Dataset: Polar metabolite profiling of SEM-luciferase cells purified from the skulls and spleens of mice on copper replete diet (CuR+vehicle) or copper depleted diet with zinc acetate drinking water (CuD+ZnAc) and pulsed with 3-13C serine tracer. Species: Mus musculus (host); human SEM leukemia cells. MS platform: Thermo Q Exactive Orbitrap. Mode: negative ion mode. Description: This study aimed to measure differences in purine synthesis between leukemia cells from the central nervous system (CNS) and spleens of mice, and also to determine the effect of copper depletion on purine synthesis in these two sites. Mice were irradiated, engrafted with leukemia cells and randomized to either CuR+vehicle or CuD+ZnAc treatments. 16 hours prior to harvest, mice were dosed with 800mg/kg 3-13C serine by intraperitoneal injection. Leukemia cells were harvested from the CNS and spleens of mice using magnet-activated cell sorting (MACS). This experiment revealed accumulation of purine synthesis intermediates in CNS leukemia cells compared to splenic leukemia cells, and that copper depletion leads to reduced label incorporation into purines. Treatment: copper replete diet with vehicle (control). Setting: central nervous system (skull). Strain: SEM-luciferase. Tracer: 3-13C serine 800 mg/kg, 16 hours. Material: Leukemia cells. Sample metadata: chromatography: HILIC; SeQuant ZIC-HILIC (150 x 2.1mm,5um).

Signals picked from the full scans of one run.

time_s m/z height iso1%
115 132.057 1.1e6 -
115 868.578 9.0e5 -
115 352.982 8.1e5 -
115 105.751 7.2e5 -
115 171.068 6.0e5 -
115 421.039 5.6e5 -
115 179.018 5.4e5 -
115 851.005 5.3e5 -
115 270.208 5.0e5 -
115 505.971 4.7e5 -
115 743.547 4.5e5 -
115 423.227 3.7e5 -
115 257.140 3.3e5 -
115 235.171 2.6e5 -
116 326.189 3.5e6 -
116 506.980 2.6e6 -
116 276.988 2.3e6 22
116 275.980 2.0e6 -
116 456.976 2.0e6 24
116 391.025 1.8e6 -
116 180.013 1.7e6 -
116 135.030 1.5e6 -
116 393.023 1.3e6 -
116 212.003 1.3e6 -
116 185.969 1.1e6 -
116 871.596 9.7e5 71
116 269.140 9.4e5 -
116 277.182 9.3e5 -
116 213.187 6.8e5 -
116 94.754 6.0e5 -
116 426.988 6.0e5 -
116 388.062 5.9e5 -
116 273.478 5.9e5 -
116 241.182 5.5e5 -
116 740.528 4.8e5 -
116 639.902 4.8e5 -
116 314.952 4.6e5 -
116 866.561 4.4e5 -
116 193.160 4.4e5 -
116 318.999 4.3e5 -
116 214.001 4.3e5 -
116 215.129 3.9e5 -
116 341.061 3.5e5 -
116 257.240 3.1e5 -
116 108.004 3.0e5 -
116 132.930 2.1e5 -
117 408.982 3.1e6 20
117 312.173 2.8e6 -
117 498.291 1.9e6 -
117 821.580 1.7e6 -
117 416.949 1.5e6 -
117 259.985 1.4e6 -
117 818.561 1.3e6 66
117 482.256 1.2e6 -
117 503.975 1.2e6 -
117 423.036 9.4e5 -
117 249.150 7.7e5 -
117 253.145 7.4e5 -
117 337.014 6.8e5 -
117 229.145 5.7e5 -
117 305.020 5.6e5 -
117 422.768 5.4e5 -
117 223.135 4.9e5 -
117 221.155 4.9e5 -
117 312.292 4.9e5 -
117 378.814 4.5e5 -
117 251.484 4.4e5 -
117 551.958 4.0e5 -
117 229.959 3.8e5 -
117 480.311 3.3e5 -
117 227.998 3.3e5 -
117 395.969 3.2e5 -
117 258.986 2.8e5 -
117 152.985 2.6e5 -
117 327.219 2.4e5 -
117 247.171 2.3e5 -
118 199.171 1.8e6 16
118 289.981 1.6e6 -
118 842.563 1.6e6 -
118 349.978 1.5e6 -
118 456.941 1.3e6 -
118 185.155 8.5e5 -
118 584.359 8.2e5 -
118 213.150 7.4e5 -
118 285.208 6.5e5 -
118 363.979 6.2e5 -
118 325.167 5.4e5 -
118 423.233 5.2e5 -
118 239.060 5.1e5 -
118 209.155 5.0e5 -
118 591.946 4.7e5 -
118 350.308 3.9e5 -
118 329.235 3.7e5 -
118 332.175 3.4e5 -
118 207.140 3.4e5 -
118 323.170 3.3e5 -
118 195.070 3.2e5 -
118 307.157 3.2e5 -
118 267.161 3.1e5 -
118 263.166 3.0e5 -
118 212.166 2.8e5 -
118 309.985 2.5e5 -
119 327.181 1.0e6 24
119 83.025 8.7e5 -
119 277.145 5.5e5 -
119 376.975 5.1e5 -
119 225.150 4.9e5 -
119 215.166 4.7e5 -
119 327.192 4.4e5 -
119 256.193 4.2e5 -
119 255.124 3.3e5 -
119 255.161 2.7e5 -
121 171.139 3.7e6 10
121 258.008 2.5e6 13
121 448.309 1.3e6 39
121 210.041 9.4e5 -
121 227.166 6.7e5 -
121 257.991 4.8e5 -
121 352.323 4.4e5 -
121 183.140 3.5e5 -
121 287.224 2.9e5 -
121 752.563 2.6e5 -
122 274.003 1.7e6 -
122 254.698 1.3e6 38
122 201.114 7.6e5 -
122 354.963 7.1e5 -
122 219.176 6.6e5 -
122 233.155 5.4e5 -
122 499.294 5.1e5 -
122 299.150 4.1e5 -
122 335.224 3.6e5 -
122 892.576 3.1e5 -
122 270.135 3.0e5 -
122 229.181 3.0e5 -
122 135.046 2.6e5 -
123 457.055 2.5e6 30
123 221.083 1.7e6 -
123 241.145 6.4e5 -
123 211.135 6.0e5 -
123 199.135 5.6e5 -
123 243.034 5.0e5 -
123 211.098 5.0e5 -
123 322.074 4.4e5 -
123 257.177 4.2e5 -
123 744.557 3.6e5 -
123 291.161 3.3e5 -
123 95.986 3.1e5 -
123 155.108 2.6e5 -
123 341.207 2.5e5 -
123 135.051 2.1e5 -
124 185.119 1.0e6 -
124 423.022 9.2e5 -
124 313.166 9.0e5 -
124 206.164 8.3e5 -
124 123.015 6.0e5 -
124 214.010 5.6e5 -
124 389.129 5.4e5 -
124 177.093 5.3e5 -
124 359.173 5.2e5 -
124 236.106 5.0e5 -
124 410.998 4.4e5 -
124 195.140 4.3e5 -
124 514.286 4.2e5 -
124 515.682 3.5e5 -
124 197.119 3.1e5 -
124 166.041 2.7e5 -
124 132.868 2.3e5 -
125 212.013 1.7e6 -
125 646.248 1.5e6 35
125 269.132 1.0e6 -
125 298.157 9.0e5 -
125 322.619 7.0e5 -
125 255.033 5.8e5 -
125 366.064 5.5e5 -
125 264.159 3.8e5 -
125 181.055 3.2e5 -
125 285.135 3.0e5 -
125 285.127 2.7e5 -
125 167.108 2.5e5 -
125 86.025 2.4e5 -
126 438.993 7.5e5 -
126 237.125 5.0e5 -
126 378.024 4.6e5 -
126 321.002 4.3e5 -
126 293.140 4.2e5 -
126 201.150 3.5e5 -
126 227.130 3.4e5 -
126 398.231 3.4e5 -
126 272.063 2.8e5 -
126 170.119 2.7e5 -
126 225.114 2.5e5 -
126 115.040 2.3e5 -
127 228.161 3.3e6 14
127 346.052 3.0e6 17
127 197.997 1.3e6 -
127 393.982 8.0e5 -
127 170.986 6.8e5 -
127 199.994 5.6e5 -
127 187.134 5.6e5 -
127 297.171 4.6e5 -
127 214.019 3.9e5 -
127 150.020 2.9e5 -
127 153.093 2.8e5 -
129 165.041 2.3e6 -
129 340.205 2.1e6 -
129 302.061 1.3e6 -
129 268.073 7.6e5 -
129 167.039 5.0e5 -
129 297.896 5.0e5 -
129 421.228 4.6e5 -
129 313.176 3.6e5 -
129 213.016 3.4e5 -
129 173.010 3.2e5 -
129 323.121 3.1e5 -
129 312.056 2.9e5 -
129 213.114 2.8e5 -
129 341.282 2.7e5 -
129 244.906 2.6e5 -
129 353.217 2.3e5 -
130 171.103 2.2e6 -
130 226.182 1.7e6 13
130 295.899 1.5e6 -
130 318.986 4.2e5 -
130 443.039 4.2e5 -
130 140.979 3.5e5 -
130 438.102 2.9e5 -
130 184.017 2.7e5 -
131 187.008 4.6e5 -
131 101.036 3.6e5 -
131 214.182 3.1e5 -
132 422.117 3.1e6 48
132 214.145 1.5e6 -
132 163.077 1.1e6 -
132 183.103 9.5e5 -
132 178.984 9.4e5 -
132 81.046 6.0e5 -
132 400.122 5.5e5 -
132 256.156 4.9e5 -
132 199.098 4.1e5 -
132 141.092 3.9e5 -
132 154.088 3.7e5 -
132 243.124 3.5e5 -
132 217.043 3.4e5 -
133 121.052 3.6e6 -
133 134.036 3.4e6 -
133 159.068 3.4e6 -
133 148.052 2.9e6 -
133 109.041 2.8e6 -
133 118.041 2.8e6 -
133 136.052 2.5e6 -
133 122.036 2.5e6 -
133 138.986 2.3e6 -
133 120.057 1.9e6 -
133 138.002 1.9e6 -
133 209.003 1.8e6 -
133 173.083 1.8e6 -
133 241.085 1.5e6 -
133 207.013 1.5e6 -
133 157.087 1.3e6 -
133 173.119 1.2e6 -
133 108.021 1.2e6 -
133 201.078 1.1e6 -
133 153.023 1.1e6 -
133 185.083 1.0e6 -
133 229.987 8.5e5 -
133 413.066 8.3e5 -
133 243.161 7.6e5 -
133 187.098 7.0e5 -
133 91.030 6.2e5 -
133 515.982 6.0e5 -
133 197.083 6.0e5 -
133 213.078 5.9e5 -
133 215.093 5.1e5 -
133 151.052 5.1e5 -
133 123.057 3.5e5 -
133 217.109 3.4e5 -
133 245.140 3.3e5 -
134 121.041 3.1e6 -
134 277.030 3.1e6 12
134 165.067 2.3e6 -
134 237.052 1.8e6 -
134 129.056 1.6e6 -
134 259.034 9.6e5 -
134 179.000 9.5e5 -
134 504.986 9.4e5 -
134 137.036 7.5e5 -
134 122.025 6.1e5 -
134 125.988 5.8e5 -
134 461.043 5.3e5 -
134 167.018 4.8e5 -
134 169.087 4.8e5 -
134 183.013 4.6e5 -
134 429.024 4.5e5 -
134 182.038 4.1e5 -
134 200.130 3.6e5 -
134 149.994 3.2e5 -
134 336.997 3.1e5 -
135 192.013 3.6e6 -
135 236.003 3.2e6 -
135 126.996 3.0e6 -
135 149.036 1.6e6 -
135 279.993 1.5e6 -
135 172.958 1.2e6 -
135 199.010 7.7e5 -
135 107.062 7.6e5 -
135 176.036 5.1e5 -
135 423.967 4.4e5 -
137 197.013 2.5e6 -
137 128.993 8.9e5 -
137 649.988 5.5e5 -
137 704.001 3.3e5 -
137 425.963 3.2e5 -
138 503.983 3.2e6 -
138 312.997 8.0e5 -
138 505.978 3.0e5 -
138 185.987 3.0e5 -
138 307.960 2.9e5 -
138 202.109 2.4e5 -
138 213.982 2.0e5 -
139 269.140 2.1e5 -
140 137.061 3.7e5 -
140 389.988 3.3e5 -
140 139.994 2.0e5 -
141 468.954 1.6e6 -
141 114.937 4.1e5 -
141 187.062 3.3e5 -
141 408.006 2.9e5 -
141 375.250 2.4e5 -
142 241.120 5.3e5 -
142 123.902 4.4e5 -
142 236.106 3.2e5 -
142 179.072 2.9e5 -
144 381.982 2.0e6 17
144 364.062 1.0e6 -
144 137.025 9.1e5 -
144 182.987 6.0e5 -
144 135.045 3.5e5 -
144 321.002 2.0e5 -
144 778.581 1.8e5 -
145 407.003 9.8e5 -
145 192.067 4.9e5 -
145 810.533 3.3e5 -
145 225.982 3.1e5 -
145 138.990 2.4e5 -
146 101.061 1.0e6 -
146 151.040 7.5e5 -
146 131.072 5.1e5 -
146 469.958 3.8e5 -
146 148.987 3.6e5 -
146 316.012 3.6e5 -
146 285.208 3.1e5 -
146 96.960 3.0e5 -
146 290.991 3.0e5 -
146 738.512 2.9e5 -
146 94.993 2.6e5 -
146 93.035 2.2e5 -
146 153.980 1.7e5 -
147 107.992 2.4e6 -
147 159.103 7.6e5 -
147 193.017 4.0e5 -
147 155.983 2.4e5 -
148 166.985 2.0e6 -
148 178.984 1.4e6 -
148 147.057 7.9e5 -
148 335.010 2.6e5 -
149 165.993 3.3e6 -
149 261.938 2.5e6 -
149 190.055 2.1e6 -
149 133.017 7.5e5 -
149 415.009 6.1e5 -
149 173.018 5.0e5 -
149 210.024 4.6e5 -
149 165.989 4.4e5 -
149 744.558 3.2e5 -
149 177.031 3.2e5 -
149 161.010 3.1e5 -
149 277.145 2.3e5 -
150 110.991 3.1e6 -
150 126.012 2.8e6 -
150 179.000 1.4e6 -
150 449.971 1.2e6 -
150 413.943 1.2e6 -
150 128.009 1.0e6 -
150 149.994 7.4e5 -
150 143.072 6.0e5 -
150 310.004 5.6e5 -
150 446.940 5.3e5 -
150 716.528 2.7e5 -
150 164.982 2.6e5 -
150 132.987 2.5e5 -
150 116.014 2.4e5 -
152 135.945 3.2e6 -
152 71.890 3.8e5 -
152 188.093 3.7e5 -
152 194.988 3.3e5 -
152 158.083 2.6e5 -
152 184.968 2.5e5 -
153 132.057 7.2e5 -
154 91.022 1.7e6 -
154 115.040 8.1e5 -
